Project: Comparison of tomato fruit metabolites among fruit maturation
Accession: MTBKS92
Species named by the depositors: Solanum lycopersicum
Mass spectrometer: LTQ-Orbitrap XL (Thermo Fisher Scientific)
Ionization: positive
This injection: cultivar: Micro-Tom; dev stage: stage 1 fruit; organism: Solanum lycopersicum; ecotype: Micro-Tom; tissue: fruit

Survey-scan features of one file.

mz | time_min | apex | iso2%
198.097 | 15.61 | 1.2e5 | -
207.138 | 15.61 | 7.3e4 | -
518.259 | 15.61 | 6.3e4 | -
184.097 | 15.61 | 3.9e4 | -
192.066 | 15.63 | 7.2e4 | -
452.249 | 15.63 | 4.9e4 | -
320.186 | 15.66 | 3.0e5 | -
163.133 | 15.66 | 8.3e4 | -
500.249 | 15.66 | 8.2e4 | -
338.196 | 15.68 | 1.6e5 | -
414.233 | 15.68 | 1.0e5 | -
520.333 | 15.68 | 6.3e4 | -
422.202 | 15.68 | 5.0e4 | -
228.087 | 15.68 | 4.8e4 | -
373.186 | 15.68 | 4.8e4 | -
286.111 | 15.68 | 4.8e4 | -
616.260 | 15.68 | 4.5e4 | -
296.270 | 15.68 | 4.4e4 | -
193.122 | 15.68 | 4.1e4 | -
364.197 | 15.71 | 7.7e4 | -
130.526 | 15.71 | 4.9e4 | -
418.243 | 15.71 | 4.0e4 | -
204.087 | 15.73 | 1.4e5 | -
104.071 | 15.73 | 7.2e4 | -
466.192 | 15.73 | 5.7e4 | -
598.270 | 15.73 | 5.2e4 | -
110.060 | 15.73 | 4.1e4 | -
254.102 | 15.76 | 2.9e5 | -
533.259 | 15.76 | 2.1e5 | -
449.165 | 15.76 | 5.9e4 | -
382.113 | 15.76 | 5.5e4 | -
213.095 | 15.76 | 5.5e4 | -
371.206 | 15.76 | 5.2e4 | -
538.249 | 15.76 | 4.5e4 | -
399.140 | 15.78 | 2.7e5 | -
382.029 | 15.78 | 7.8e4 | -
224.055 | 15.78 | 7.5e4 | -
238.090 | 15.78 | 4.2e4 | -
378.176 | 15.81 | 1.5e5 | -
605.271 | 15.81 | 6.7e4 | -
273.076 | 15.83 | 5.0e4 | -
480.244 | 15.83 | 4.6e4 | -
394.095 | 15.85 | 8.0e4 | -
461.232 | 15.85 | 7.9e4 | -
343.132 | 15.85 | 4.5e4 | -
235.187 | 15.88 | 3.8e4 | -
236.092 | 15.90 | 1.2e5 | -
464.249 | 15.90 | 4.9e4 | -
186.076 | 15.90 | 3.9e4 | -
494.223 | 15.93 | 9.1e4 | -
214.107 | 15.93 | 7.3e4 | -
452.249 | 15.93 | 6.0e4 | -
124.039 | 15.93 | 5.9e4 | -
250.191 | 15.93 | 5.2e4 | -
642.276 | 15.93 | 4.5e4 | -
433.170 | 15.93 | 3.9e4 | -
518.217 | 15.95 | 9.6e4 | -
424.218 | 15.95 | 8.7e4 | -
245.138 | 15.95 | 6.9e4 | -
255.159 | 15.95 | 5.0e4 | -
458.275 | 15.95 | 4.6e4 | -
540.244 | 15.97 | 7.8e4 | -
219.102 | 15.97 | 6.1e4 | -
210.076 | 15.97 | 5.6e4 | -
523.217 | 15.97 | 4.0e4 | -
261.171 | 16.00 | 6.9e4 | -
161.044 | 16.00 | 6.1e4 | -
694.234 | 16.00 | 4.3e4 | -
492.186 | 16.02 | 2.3e5 | -
248.113 | 16.02 | 2.2e5 | -
312.123 | 16.02 | 1.5e5 | -
126.055 | 16.02 | 1.0e5 | -
218.081 | 16.02 | 9.6e4 | -
351.715 | 16.02 | 4.9e4 | -
206.045 | 16.02 | 4.8e4 | -
143.034 | 16.05 | 1.6e5 | -
613.318 | 16.05 | 3.9e4 | -
354.176 | 16.07 | 3.4e5 | -
596.291 | 16.07 | 2.0e5 | -
434.202 | 16.07 | 9.2e4 | -
348.274 | 16.07 | 6.6e4 | -
319.139 | 16.07 | 3.8e4 | -
380.191 | 16.10 | 8.2e4 | -
251.164 | 16.10 | 5.4e4 | -
201.112 | 16.10 | 5.3e4 | -
430.243 | 16.10 | 5.0e4 | -
233.154 | 16.10 | 4.3e4 | -
413.217 | 16.12 | 9.6e4 | -
235.176 | 16.12 | 4.0e4 | -
506.223 | 16.22 | 2.0e5 | -
240.159 | 16.25 | 9.5e4 | -
235.184 | 16.25 | 5.0e4 | -
191.183 | 16.27 | 7.3e4 | -
550.177 | 16.27 | 6.2e4 | -
468.244 | 16.27 | 5.6e4 | -
414.233 | 16.30 | 2.8e5 | -
182.081 | 16.32 | 6.2e4 | -
538.249 | 16.32 | 5.3e4 | -
393.202 | 16.32 | 3.8e4 | -
334.165 | 16.35 | 6.3e4 | -
468.205 | 16.37 | 6.4e4 | -
144.066 | 16.37 | 5.7e4 | -
352.175 | 16.40 | 9.1e4 | -
566.244 | 16.42 | 6.3e4 | -
255.106 | 16.42 | 4.0e4 | -
533.259 | 16.45 | 2.0e5 | -
702.297 | 16.45 | 1.5e5 | -
685.270 | 16.45 | 6.9e4 | -
380.191 | 16.45 | 5.8e4 | -
180.066 | 16.45 | 4.0e4 | -
689.335 | 16.47 | 6.6e4 | -
446.181 | 16.53 | 1.1e5 | -
597.181 | 16.55 | 2.5e5 | -
303.050 | 16.58 | 1.9e5 | -
435.128 | 16.58 | 1.4e5 | -
268.196 | 16.60 | 8.3e4 | -
465.103 | 16.60 | 6.0e4 | -
400.244 | 16.63 | 2.7e5 | -
268.194 | 16.63 | 4.8e4 | -
391.078 | 16.63 | 4.3e4 | -
564.359 | 16.63 | 4.2e4 | -
268.209 | 16.63 | 4.1e4 | -
250.191 | 16.65 | 2.1e5 | -
269.199 | 16.65 | 8.8e4 | -
268.207 | 16.65 | 8.3e4 | -
424.218 | 16.68 | 6.0e4 | -
142.097 | 16.68 | 4.7e4 | -
229.122 | 16.68 | 4.3e4 | -
472.254 | 16.70 | 6.4e4 | -
449.178 | 16.70 | 5.3e4 | -
480.108 | 16.70 | 3.8e4 | -
146.165 | 16.73 | 1.2e5 | -
151.112 | 16.73 | 1.1e5 | -
371.206 | 16.73 | 6.9e4 | -
443.217 | 16.73 | 5.2e4 | -
642.239 | 16.73 | 4.1e4 | -
426.233 | 16.73 | 4.0e4 | -
296.270 | 16.76 | 4.2e5 | -
149.140 | 16.76 | 1.3e5 | -
206.081 | 16.76 | 7.6e4 | -
279.243 | 16.76 | 6.0e4 | -
327.247 | 16.76 | 4.2e4 | -
303.090 | 16.78 | 2.0e5 | -
140.125 | 16.78 | 1.5e5 | -
788.297 | 16.78 | 5.5e4 | -
540.244 | 16.80 | 1.3e5 | -
219.102 | 16.80 | 4.0e4 | -
348.186 | 16.82 | 2.9e5 | -
198.637 | 16.82 | 3.8e4 | -
320.186 | 16.85 | 4.8e4 | -
460.218 | 16.85 | 4.8e4 | -
348.274 | 16.87 | 9.6e4 | -
338.196 | 16.87 | 4.8e4 | -
152.071 | 16.87 | 4.3e4 | -
282.112 | 16.92 | 1.3e5 | -
302.232 | 16.92 | 9.9e4 | -
602.244 | 16.92 | 8.4e4 | -
623.315 | 16.92 | 7.3e4 | -
772.448 | 16.92 | 4.5e4 | -
311.128 | 16.92 | 3.8e4 | -
503.191 | 16.95 | 2.4e5 | -
341.138 | 16.95 | 5.8e4 | -
323.128 | 16.95 | 4.4e4 | -
426.197 | 16.97 | 4.7e4 | -
287.055 | 17.00 | 3.2e5 | -
449.108 | 17.00 | 1.1e5 | -
149.646 | 17.00 | 5.4e4 | -
1123.678 | 17.00 | 3.9e4 | -
552.301 | 17.02 | 4.0e4 | -
1160.403 | 17.05 | 8.1e4 | 19
592.384 | 17.08 | 4.5e4 | -
610.395 | 17.11 | 9.7e4 | -
272.186 | 17.11 | 9.1e4 | -
542.288 | 17.11 | 7.5e4 | -
1066.543 | 17.11 | 4.7e4 | -
533.283 | 17.11 | 4.5e4 | -
295.102 | 17.11 | 4.3e4 | -
434.238 | 17.13 | 1.9e5 | -
470.259 | 17.13 | 4.5e4 | -
597.181 | 17.19 | 4.4e4 | -
317.065 | 17.21 | 9.3e4 | -
641.171 | 17.24 | 2.5e5 | -
503.248 | 17.24 | 9.5e4 | -
443.217 | 17.24 | 8.7e4 | -
315.134 | 17.26 | 5.0e4 | -
323.076 | 17.29 | 5.2e4 | -
462.176 | 17.31 | 3.0e5 | -
600.265 | 17.31 | 1.5e5 | -
231.106 | 17.31 | 1.1e5 | -
238.191 | 17.31 | 1.1e5 | -
249.112 | 17.31 | 4.7e4 | -
156.066 | 17.31 | 4.4e4 | -
219.076 | 17.33 | 7.4e4 | -
413.217 | 17.33 | 4.6e4 | -
300.217 | 17.36 | 4.8e4 | -
401.181 | 17.38 | 2.9e5 | -
249.060 | 17.38 | 1.9e5 | -
383.170 | 17.38 | 1.5e5 | -
135.117 | 17.38 | 1.3e5 | -
419.191 | 17.38 | 1.2e5 | -
